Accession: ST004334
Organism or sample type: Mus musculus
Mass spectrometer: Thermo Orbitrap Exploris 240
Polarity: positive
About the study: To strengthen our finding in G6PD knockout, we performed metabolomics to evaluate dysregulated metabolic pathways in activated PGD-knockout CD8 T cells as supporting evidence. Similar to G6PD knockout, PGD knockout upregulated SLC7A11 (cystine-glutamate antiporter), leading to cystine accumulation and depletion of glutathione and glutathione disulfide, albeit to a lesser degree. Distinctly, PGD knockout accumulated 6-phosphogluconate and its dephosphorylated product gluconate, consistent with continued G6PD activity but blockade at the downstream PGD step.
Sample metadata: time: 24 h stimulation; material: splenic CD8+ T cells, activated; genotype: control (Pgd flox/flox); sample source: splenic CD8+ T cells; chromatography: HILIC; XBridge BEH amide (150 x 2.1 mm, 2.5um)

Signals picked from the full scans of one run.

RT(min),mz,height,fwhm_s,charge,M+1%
3.94,238.090,5.1e6,5,1,10
3.94,164.143,4.2e6,12,1,10
3.94,136.112,2.6e6,4,1,6
3.94,300.217,2.0e6,4,-,-
3.94,237.196,8.2e5,5,-,-
3.96,309.127,1.1e8,5,1,18
3.96,367.180,3.6e6,4,1,18
3.96,335.106,2.4e6,4,1,15
3.96,617.247,1.8e6,3,-,-
3.96,367.115,1.7e6,4,1,17
3.96,176.071,1.2e6,4,-,-
3.96,643.226,1.0e6,3,-,-
3.97,768.555,4.2e6,5,1,46
3.97,766.540,2.6e6,5,1,48
3.97,740.524,2.1e6,5,1,41
3.97,724.529,2.0e6,5,1,46
3.97,764.524,1.8e6,5,1,47
3.97,138.091,1.8e6,5,1,7
3.97,858.602,1.7e6,4,1,52
3.97,190.090,1.6e6,5,1,7
3.97,792.555,1.4e6,5,1,56
3.97,886.633,1.3e6,4,1,52
3.97,750.545,1.3e6,5,1,53
3.97,748.529,1.3e6,5,1,53
3.97,249.135,1.3e6,4,-,-
3.97,752.561,1.1e6,5,1,44
3.97,790.539,9.9e5,5,1,49
3.97,175.087,9.7e5,4,-,-
3.99,782.570,2.5e7,5,1,48
3.99,810.600,2.2e7,5,1,47
3.99,808.585,1.8e7,5,1,50
3.99,806.571,8.0e6,5,1,52
3.99,834.601,6.2e6,6,1,52
3.99,836.616,5.3e6,5,1,50
3.99,832.586,3.8e6,5,1,52
3.99,838.632,2.5e6,6,1,51
3.99,780.555,2.3e6,5,1,48
3.99,768.590,1.9e6,5,1,48
3.99,794.607,1.6e6,5,1,52
3.99,860.617,1.3e6,4,1,54
3.99,796.586,1.3e6,6,1,57
3.99,794.570,1.1e6,5,1,51
3.99,123.055,1.0e6,3,-,-
3.99,862.633,9.1e5,5,1,52
4.00,784.584,1.8e7,6,1,43
4.00,786.600,1.3e7,7,1,43
4.00,756.556,2.2e6,5,1,46
4.00,754.540,1.0e6,6,1,47
4.00,744.556,8.5e5,7,1,47
4.02,758.570,1.8e7,6,1,47
4.02,123.055,3.4e6,3,-,-
4.02,730.540,2.3e6,6,1,45
4.02,772.587,1.2e6,6,1,46
4.04,760.585,3.4e7,9,1,46
4.04,732.555,1.8e7,7,1,45
4.04,746.572,3.0e6,7,1,44
4.04,151.097,1.2e6,19,1,6
4.04,718.540,9.6e5,9,1,45
4.05,734.568,1.0e7,12,1,35
4.05,704.524,2.3e6,6,1,45
4.05,746.606,1.6e6,15,1,45
4.05,774.602,7.8e5,13,1,50
4.07,200.237,1.9e7,36,1,14
4.07,720.555,1.4e6,11,1,41
4.07,789.621,1.3e6,15,1,30
4.09,706.538,1.0e7,10,1,43
4.12,123.055,2.8e7,6,1,6
4.12,367.180,2.3e6,10,1,18
4.14,176.074,2.9e6,18,1,7
4.14,678.508,1.5e6,7,1,39
4.15,904.591,1.3e6,10,1,48
4.15,902.576,8.4e5,10,1,54
4.22,194.081,1.1e6,12,1,9
4.24,200.237,2.3e7,31,1,14
4.24,170.081,1.5e6,9,-,-
4.26,195.123,5.4e6,37,1,8
4.32,270.315,3.2e6,13,1,19
4.32,151.096,1.2e6,22,-,-
4.40,239.149,3.1e6,87,-,-
4.44,139.123,2.0e6,10,-,-
4.44,298.097,2.0e6,13,1,24
4.44,256.175,7.8e5,25,1,9
4.50,170.081,3.0e6,41,1,8
4.50,157.133,2.6e6,12,-,-
4.56,139.123,2.5e6,7,-,-
4.60,122.096,1.8e6,20,-,-
4.67,157.133,4.2e6,12,1,8
4.67,139.123,3.8e6,8,1,8
4.67,185.165,1.3e6,21,1,8
4.67,210.196,1.0e6,20,1,8
4.83,202.180,6.4e6,24,1,12
5.12,122.096,1.9e6,15,-,-
5.19,170.081,2.9e6,15,-,-
5.19,139.123,1.3e6,6,-,-
5.26,122.096,1.9e6,4,-,-
5.34,122.096,2.0e6,8,-,-
5.36,139.123,1.5e6,10,-,-
5.40,157.134,2.0e6,28,-,-
5.40,185.165,8.2e5,14,-,-
5.45,170.081,4.9e6,15,-,-
5.51,171.149,3.6e6,29,1,9
5.62,170.081,5.4e6,21,1,9
5.69,139.123,1.4e6,18,-,-
5.77,122.096,2.0e6,22,-,-
5.83,122.096,2.0e6,6,-,-
5.83,157.134,1.1e6,11,-,-
5.86,167.093,8.9e5,11,-,-
6.07,195.123,2.1e6,16,-,-
6.07,167.093,1.2e6,13,-,-
6.11,122.096,2.0e6,8,-,-
6.11,139.123,1.4e6,7,-,-
6.13,157.134,2.3e6,18,-,-
6.13,185.165,8.1e5,5,1,9
6.15,167.093,1.3e6,5,-,-
6.17,139.123,2.1e6,12,-,-
6.19,239.149,1.5e6,21,-,-
6.19,150.128,8.6e5,104,-,-
6.27,167.093,1.4e6,9,1,7
6.29,122.096,2.2e6,11,-,-
6.29,139.123,1.1e6,6,-,-
6.37,139.123,1.4e6,9,-,-
6.44,122.096,2.3e6,9,-,-
6.44,177.044,9.2e5,11,-,-
6.54,164.143,8.8e5,24,-,-
6.60,139.123,1.4e6,12,-,-
6.62,122.096,2.3e6,11,-,-
6.68,195.123,2.1e6,16,-,-
6.68,177.044,1.1e6,14,-,-
6.75,130.159,2.6e6,7,-,-
6.85,524.371,6.2e6,5,1,29
6.85,194.081,1.6e6,5,1,10
6.85,643.226,1.2e6,4,1,36
6.85,669.205,8.1e5,4,1,31
6.87,496.340,9.5e6,4,1,27
6.87,522.356,2.6e6,4,1,28
6.87,482.324,8.9e5,4,1,24
6.87,454.293,8.2e5,4,1,23
6.88,195.123,6.2e6,16,1,8
6.90,239.149,5.9e6,11,1,10
6.90,300.202,3.1e6,10,1,12
6.90,344.228,1.9e6,9,1,14
6.90,283.175,1.7e6,10,1,12
6.90,256.175,1.4e6,11,1,9
6.90,261.131,9.0e5,10,1,9
6.90,217.105,8.5e5,16,1,7
6.94,130.159,7.5e6,11,1,8
6.96,713.067,1.2e7,34,1,14
6.96,711.070,1.0e7,34,1,16
6.96,717.060,5.4e6,35,1,7
6.96,709.074,5.0e6,35,1,13
6.96,338.050,1.7e6,17,-,-
6.96,340.047,1.4e6,17,-,-
6.96,707.077,1.2e6,30,1,8
6.96,553.059,9.1e5,19,-,-
6.96,336.053,7.9e5,16,-,-
6.96,285.047,7.8e5,17,-,-
6.97,716.062,1.0e6,28,-,-
6.99,179.040,3.1e6,17,-,-
6.99,177.043,3.1e6,17,-,-
6.99,181.038,1.0e6,17,-,-
6.99,552.060,8.7e5,20,-,-
7.05,528.180,1.5e6,19,1,29
7.18,195.123,3.9e6,17,-,-
7.18,239.149,3.2e6,15,-,-
7.27,227.125,2.7e6,12,1,8
7.30,136.048,1.1e6,10,1,2
7.44,178.123,1.7e6,6,1,12
7.49,157.083,1.1e6,23,-,-
7.80,157.083,1.7e6,38,1,5
7.94,158.154,8.0e5,27,1,8
8.03,246.170,7.9e5,21,1,10
8.09,144.982,7.9e5,33,-,-
8.19,335.106,1.7e7,14,1,19
8.21,353.116,2.1e7,12,1,19
8.21,195.123,4.4e6,52,-,-
8.21,375.099,1.4e6,17,1,16
8.21,393.159,1.0e6,12,1,19
8.23,239.149,2.9e6,68,-,-
8.23,411.170,1.4e6,9,1,19
8.23,300.202,1.2e6,99,1,12
8.23,120.081,1.1e6,3,-,-
8.24,220.118,6.8e6,7,1,9
8.24,242.100,5.3e6,7,1,9
8.26,278.171,1.5e6,7,1,11
8.31,120.081,3.6e6,5,-,-
8.31,232.154,2.5e6,5,-,-
8.31,188.070,1.8e6,8,-,-
8.35,120.081,4.0e6,5,-,-
8.37,205.097,2.6e6,17,1,11
8.37,188.070,2.0e6,9,-,-
8.41,120.081,5.1e6,12,1,9
8.43,166.086,1.0e7,21,1,10
8.55,232.154,4.6e6,21,1,13
8.69,687.215,9.1e5,38,1,37
8.73,132.102,1.2e7,10,-,-
8.88,132.102,2.3e7,8,1,7
8.91,281.074,8.2e5,10,1,10
8.92,195.123,2.6e6,33,-,-
8.94,198.087,1.7e6,15,1,8
8.98,239.149,2.2e6,75,-,-
